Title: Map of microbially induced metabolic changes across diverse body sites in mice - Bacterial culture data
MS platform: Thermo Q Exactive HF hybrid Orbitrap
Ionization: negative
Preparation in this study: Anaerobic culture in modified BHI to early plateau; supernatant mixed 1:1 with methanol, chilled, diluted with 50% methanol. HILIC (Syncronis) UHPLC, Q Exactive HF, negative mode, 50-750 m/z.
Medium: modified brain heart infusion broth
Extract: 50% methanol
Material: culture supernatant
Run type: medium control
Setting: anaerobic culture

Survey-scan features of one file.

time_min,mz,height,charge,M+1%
1.88,144.029,3.7e4,-,-
1.88,134.865,3.4e4,-,-
1.88,100.914,2.4e4,-,-
1.88,214.949,2.2e4,-,-
1.88,224.017,1.8e4,-,-
1.89,199.941,6.0e4,-,-
1.89,139.001,5.4e4,1,6
1.89,100.040,2.0e4,-,-
1.89,117.011,1.2e4,-,-
1.90,153.868,7.1e4,-,-
1.90,148.952,6.8e4,-,-
1.90,100.952,2.5e4,-,-
1.90,115.943,1.8e4,-,-
1.92,146.927,1.4e4,-,-
1.93,84.009,9.3e4,-,-
1.93,133.050,2.3e4,-,-
1.97,527.249,3.2e4,-,-
1.98,100.926,1.8e4,-,-
2.00,84.009,1.2e5,-,-
2.00,144.066,8.8e4,1,6
2.00,177.040,1.3e4,-,-
2.02,83.025,5.4e4,-,-
2.02,75.008,3.4e4,-,-
2.04,100.926,1.7e4,-,-
2.05,253.793,1.5e4,-,-
2.09,230.102,2.3e4,1,10
2.12,173.925,3.1e4,-,-
2.12,202.907,2.0e4,-,-
2.12,187.071,1.4e4,-,-
2.12,251.947,1.3e4,-,-
2.13,227.103,4.4e4,1,12
2.14,212.936,1.3e4,-,-
2.14,211.071,1.2e4,-,-
2.16,212.055,3.2e4,1,11
2.17,226.119,7.7e4,-,-
2.17,309.105,2.0e4,-,-
2.17,209.066,1.3e4,-,-
2.18,192.066,4.5e4,1,10
2.19,190.050,2.9e4,1,11
2.23,119.010,1.3e4,-,-
2.24,59.013,9.2e4,-,-
2.24,357.165,1.4e4,1,14
2.27,261.058,2.6e4,-,-
2.27,367.110,1.9e4,1,15
2.27,169.834,1.8e4,-,-
2.27,119.010,1.7e4,-,-
2.27,146.927,1.6e4,-,-
2.27,332.085,1.4e4,-,-
2.27,186.933,1.2e4,-,-
2.28,120.038,1.1e5,1,17
2.28,218.959,1.0e5,1,4
2.28,451.181,7.5e4,-,-
2.28,345.129,4.2e4,1,18
2.28,361.160,2.8e4,-,-
2.28,239.076,2.7e4,-,-
2.28,452.213,1.8e4,1,23
2.28,226.084,1.7e4,-,-
2.30,59.013,1.1e5,-,-
2.30,187.021,6.2e4,-,-
2.30,201.957,2.8e4,-,-
2.30,171.831,2.0e4,-,-
2.31,167.836,5.0e4,-,-
2.31,325.012,3.1e4,1,10
2.31,259.074,2.3e4,-,-
2.32,310.103,1.7e4,-,-
2.32,473.163,1.5e4,1,21
2.32,171.040,1.4e4,-,-
2.32,227.094,1.2e4,1,22
2.32,181.097,1.2e4,-,-
2.33,101.024,3.2e4,-,-
2.33,204.050,1.9e4,-,-
2.33,119.059,1.3e4,-,-
2.36,467.212,6.6e4,1,24
2.36,293.074,4.0e4,-,-
2.36,141.019,2.1e4,-,-
2.36,452.185,1.9e4,-,-
2.36,100.952,1.8e4,-,-
2.36,341.043,1.2e4,1,19
2.37,83.025,5.7e4,1,2
2.37,483.244,1.8e4,1,36
2.37,115.944,1.5e4,-,-
2.37,489.194,1.3e4,-,-
2.41,326.134,1.9e4,1,20
2.41,100.914,1.6e4,-,-
2.48,142.928,7.8e4,-,-
2.48,343.149,6.4e4,1,17
2.50,100.926,1.3e4,-,-
2.52,83.025,6.1e4,-,-
2.57,206.081,7.0e4,-,-
2.59,202.108,6.3e4,-,-
2.59,146.927,1.4e4,-,-
2.62,100.926,1.6e4,-,-
2.64,146.927,1.4e4,-,-
2.67,192.066,1.0e5,-,-
2.67,88.040,7.3e4,-,-
2.69,57.975,1.8e4,-,-
2.70,100.914,1.6e4,-,-
2.71,83.025,5.6e4,-,-
2.74,235.081,1.4e4,-,-
2.75,197.056,6.8e4,-,-
2.75,229.118,1.5e4,-,-
2.76,281.086,7.5e4,1,10
2.76,146.927,1.3e4,-,-
2.78,83.025,5.6e4,-,-
2.79,260.103,1.7e4,-,-
2.79,190.017,1.7e4,-,-
2.80,196.061,1.2e4,-,-
2.83,117.019,4.6e4,-,-
2.89,197.056,1.1e5,1,9
2.89,83.025,6.2e4,-,-
2.89,153.868,4.0e4,-,-
2.89,116.035,3.8e4,-,-
2.89,155.873,3.4e4,-,-
2.89,198.022,3.3e4,1,9
2.90,184.043,1.4e4,-,-
2.91,142.928,6.7e4,-,-
2.91,176.038,5.4e4,1,6
2.91,161.045,2.9e4,-,-
2.91,216.087,2.7e4,1,9
2.91,155.865,2.3e4,-,-
2.91,221.949,2.0e4,-,-
2.91,313.049,2.0e4,1,14
2.91,247.808,1.7e4,-,-
2.91,244.027,1.5e4,-,-
2.91,157.872,1.5e4,-,-
2.93,190.011,1.4e4,-,-
2.95,116.035,4.3e4,-,-
2.95,224.802,4.0e4,-,-
2.95,226.801,1.3e4,-,-
2.98,295.128,1.3e4,-,-
2.99,202.907,2.9e4,-,-
2.99,173.925,2.8e4,-,-
3.07,166.053,4.4e4,-,-
3.08,244.075,5.1e4,-,-
3.08,188.056,5.1e4,-,-
3.09,182.045,1.6e4,-,-
3.09,240.134,1.2e4,-,-
3.10,251.947,2.9e4,1,7
3.10,212.936,1.9e4,-,-
3.10,309.108,1.4e4,-,-
3.12,100.926,1.4e4,-,-
3.14,155.939,1.5e4,-,-
3.17,471.171,3.1e4,1,21
3.17,106.041,1.3e4,-,-
3.18,160.061,1.9e4,-,-
3.19,312.119,5.0e4,1,14
3.19,138.019,2.7e4,-,-
3.19,147.029,1.5e4,-,-
3.19,342.986,1.3e4,-,-
3.19,183.113,1.2e4,-,-
3.21,334.100,3.1e4,1,14
3.21,309.108,2.1e4,-,-
3.22,295.090,4.4e4,1,11
3.22,169.025,3.6e4,-,-
3.22,188.092,3.0e4,1,10
3.22,181.939,2.7e4,-,-
3.22,137.891,2.1e4,-,-
3.22,144.066,1.4e4,-,-
3.22,137.024,1.4e4,-,-
3.23,84.990,9.7e4,-,-
3.23,117.055,9.4e4,1,5
3.23,184.934,7.8e4,-,-
3.23,124.001,6.4e4,-,-
3.23,132.900,3.5e4,-,-
3.23,100.926,2.9e4,-,-
3.23,165.055,2.7e4,-,-
3.23,191.006,2.5e4,-,-
3.23,136.892,1.8e4,-,-
3.23,136.051,1.5e4,-,-
3.24,139.944,1.1e5,-,-
3.24,111.019,1.1e5,-,-
3.24,110.035,3.7e4,-,-
3.24,311.048,2.3e4,-,-
3.24,151.996,1.8e4,-,-
3.24,133.014,1.7e4,-,-
3.24,280.079,1.4e4,-,-
3.24,74.962,1.3e4,-,-
3.25,251.921,3.1e4,-,-
3.25,246.846,2.8e4,-,-
3.25,333.092,2.2e4,1,14
3.25,109.933,1.5e4,-,-
3.27,117.919,9.9e4,-,-
3.27,312.835,9.3e4,1,23
3.27,214.107,4.5e4,1,10
3.27,173.925,4.1e4,-,-
3.27,100.952,3.7e4,-,-
3.27,236.816,3.5e4,-,-
3.27,102.937,3.0e4,-,-
3.27,117.924,2.8e4,-,-
3.27,235.819,2.8e4,-,-
3.27,297.732,2.7e4,1,15
3.27,146.927,2.5e4,-,-
3.27,198.863,2.3e4,-,-
3.27,295.735,2.3e4,-,-
3.27,245.848,1.8e4,-,-
3.27,128.928,1.8e4,-,-
3.27,363.103,1.5e4,-,-
3.27,232.824,1.5e4,-,-
3.27,202.856,1.3e4,-,-
3.28,68.014,1.1e5,-,-
3.28,117.019,8.2e4,-,-
3.28,244.847,8.1e4,-,-
3.28,201.858,5.4e4,-,-
3.28,194.905,2.4e4,-,-
3.28,187.021,1.8e4,-,-
3.29,333.081,8.7e4,1,13
3.29,100.914,3.9e4,-,-
3.29,244.849,2.7e4,-,-
3.29,115.897,2.5e4,-,-
3.29,182.988,1.8e4,-,-
3.29,144.890,1.6e4,-,-
3.29,372.092,1.5e4,-,-
3.29,125.024,1.2e4,-,-
3.33,469.155,1.7e4,1,19
3.33,332.085,1.5e4,-,-
3.33,455.140,1.3e4,-,-
3.33,198.807,1.2e4,-,-
3.34,293.074,4.2e4,1,13
3.34,309.108,3.9e4,1,18
3.34,100.952,3.3e4,-,-
3.34,193.815,2.6e4,-,-
3.34,310.103,2.4e4,1,19
3.35,182.006,2.6e4,-,-
3.35,230.102,2.4e4,-,-
3.35,451.181,1.5e4,-,-
3.36,263.102,2.8e4,-,-
3.36,261.063,2.1e4,-,-
3.36,250.107,1.7e4,-,-
3.36,318.069,1.5e4,-,-
3.36,219.076,1.5e4,-,-
3.36,437.166,1.3e4,-,-
3.37,279.058,3.6e4,1,10
3.39,243.043,1.5e4,-,-
3.40,218.102,1.0e5,1,9
3.40,115.943,2.2e4,-,-
3.40,144.955,1.4e4,-,-
3.40,325.139,1.2e4,-,-
3.41,195.811,3.7e4,-,-
3.41,296.087,1.2e4,-,-
3.44,115.897,2.0e4,-,-
3.44,144.890,1.2e4,-,-
3.45,109.999,3.3e4,-,-
3.45,115.943,2.0e4,-,-
3.45,250.071,1.8e4,-,-
3.45,298.103,1.5e4,-,-
3.46,121.981,3.5e4,-,-
3.47,243.097,6.2e4,1,11
3.47,329.134,5.6e4,1,14
3.47,107.956,2.0e4,-,-
3.47,281.074,1.8e4,-,-
3.48,226.829,6.2e4,-,-
3.48,212.055,4.0e4,-,-
3.48,224.802,3.7e4,-,-
3.48,157.025,3.0e4,-,-
3.48,100.952,2.7e4,-,-
3.48,287.745,1.5e4,-,-
3.50,158.045,2.3e4,-,-
3.50,100.914,2.3e4,-,-
3.50,115.897,1.7e4,-,-
3.51,380.712,1.8e4,-,-
3.51,289.742,1.3e4,-,-
3.51,351.079,1.2e4,-,-
3.52,266.063,4.1e4,1,9
3.52,144.045,2.2e4,-,-
3.52,209.066,1.5e4,-,-
3.53,100.926,2.8e4,-,-
3.53,100.952,2.2e4,-,-
3.55,160.061,3.9e4,-,-
3.55,273.901,1.2e4,-,-
3.56,240.134,8.4e4,1,11
3.56,98.949,2.3e4,-,-
3.56,59.996,1.7e4,-,-
3.56,394.139,1.2e4,-,-
3.56,276.111,1.2e4,-,-
3.56,329.074,1.2e4,-,-
3.57,220.813,7.9e4,-,-
3.57,103.040,7.6e4,-,-
3.58,201.801,5.2e4,-,-
3.58,96.960,4.8e4,-,-
3.58,124.954,2.8e4,-,-
3.58,330.075,1.2e4,-,-
3.60,129.019,6.1e4,-,-
3.60,272.103,3.7e4,-,-
3.60,318.108,2.6e4,-,-
3.60,342.086,2.6e4,-,-
3.60,274.118,2.3e4,-,-
3.60,243.080,2.2e4,-,-
3.60,346.103,1.8e4,1,19
3.60,220.064,1.3e4,-,-
3.62,100.914,2.5e4,-,-
3.62,238.020,1.3e4,-,-
3.64,85.999,1.2e5,-,-
3.64,102.019,6.2e4,-,-
3.64,174.076,3.3e4,-,-
3.67,107.025,3.7e4,-,-
3.67,258.108,2.8e4,-,-
3.67,306.069,2.8e4,-,-
3.67,298.996,2.5e4,-,-
3.67,100.952,2.1e4,-,-
3.67,415.043,1.2e4,-,-
3.68,399.150,3.2e4,1,18
3.68,155.082,2.5e4,-,-
3.68,174.040,2.5e4,-,-
3.68,100.926,2.4e4,-,-
3.68,373.171,1.9e4,-,-
3.68,241.079,1.8e4,-,-
3.68,353.155,1.5e4,-,-
3.68,139.051,1.2e4,-,-
3.68,235.048,1.2e4,-,-
3.69,94.004,8.9e4,-,-
3.69,267.059,8.8e4,1,9
3.69,221.053,3.0e4,-,-
3.69,257.030,1.5e4,-,-
3.69,311.085,1.4e4,-,-
3.70,379.134,6.5e4,1,17
3.70,284.087,2.1e4,-,-
3.70,200.068,1.7e4,-,-
3.70,138.055,1.7e4,-,-
3.71,250.950,7.5e4,1,7
3.71,236.092,6.6e4,1,11
3.71,296.955,2.3e4,-,-
3.71,173.007,2.0e4,-,-
3.71,231.043,1.6e4,-,-
3.72,155.034,6.9e4,1,8
3.72,306.093,5.2e4,1,9
3.72,152.022,4.1e4,-,-
3.72,93.009,4.1e4,-,-
3.72,236.041,3.8e4,1,18
3.72,219.012,2.7e4,-,-
3.72,224.055,2.4e4,-,-
3.72,196.072,1.5e4,-,-
3.74,100.915,1.9e4,-,-
3.75,119.036,2.1e4,-,-
3.75,89.040,1.7e4,-,-
3.76,116.035,8.2e4,-,-
3.76,115.944,1.2e4,-,-
3.76,266.825,1.2e4,-,-
3.77,71.014,7.1e4,-,-
3.77,267.856,3.1e4,-,-
3.78,367.149,1.4e4,-,-
3.80,222.810,5.7e4,-,-
3.80,231.076,2.4e4,-,-
3.80,269.853,2.3e4,-,-
3.83,285.054,1.3e4,-,-
3.83,297.934,1.2e4,-,-
3.84,93.009,7.1e4,-,-
3.84,215.103,4.9e4,1,10
3.84,148.007,2.3e4,-,-
3.84,151.947,1.4e4,-,-
3.86,93.045,9.5e4,1,4
3.86,230.066,2.1e4,-,-
3.86,309.173,1.5e4,-,-
3.86,198.076,1.2e4,-,-
3.88,159.077,9.3e4,1,5
3.88,100.914,1.3e4,-,-
3.89,290.862,4.6e4,-,-
3.89,270.941,3.4e4,-,-
3.89,225.913,2.9e4,-,-
3.89,129.016,2.8e4,-,-
3.89,249.807,2.6e4,-,-
3.89,193.071,1.8e4,-,-
3.89,292.859,1.2e4,-,-
3.90,256.093,5.8e4,1,11
3.90,312.191,5.7e4,1,13
3.90,176.874,3.8e4,-,-
3.90,229.047,2.2e4,-,-
3.90,299.033,1.9e4,-,-
3.91,325.118,3.2e4,1,21
3.91,156.066,2.9e4,-,-
3.91,182.873,2.6e4,-,-
3.91,185.844,2.4e4,-,-
3.91,121.913,1.7e4,-,-
3.91,283.102,1.3e4,-,-
3.93,155.906,7.1e4,-,-
3.93,229.860,6.9e4,-,-
3.93,262.833,4.6e4,-,-
3.93,186.903,4.2e4,-,-
3.93,285.839,4.1e4,-,-
3.93,293.178,3.8e4,1,15
3.93,268.821,3.1e4,-,-
3.93,239.827,2.7e4,-,-
3.93,200.880,2.6e4,-,-
3.93,142.913,2.5e4,-,-
3.93,201.876,2.5e4,-,-
3.93,208.851,2.1e4,-,-
3.93,343.081,1.7e4,-,-
3.93,286.092,1.5e4,-,-
3.93,97.968,1.5e4,-,-
3.94,206.854,7.8e4,-,-
3.94,183.847,3.9e4,-,-
3.94,203.905,3.4e4,-,-
3.94,313.868,3.3e4,-,-
3.94,274.857,3.2e4,-,-
3.94,196.097,1.7e4,-,-
3.94,89.009,1.7e4,-,-
3.94,183.885,1.3e4,-,-
3.94,159.915,1.2e4,-,-
3.94,202.898,1.2e4,-,-
3.94,259.900,1.2e4,-,-
3.95,251.851,1.9e4,-,-
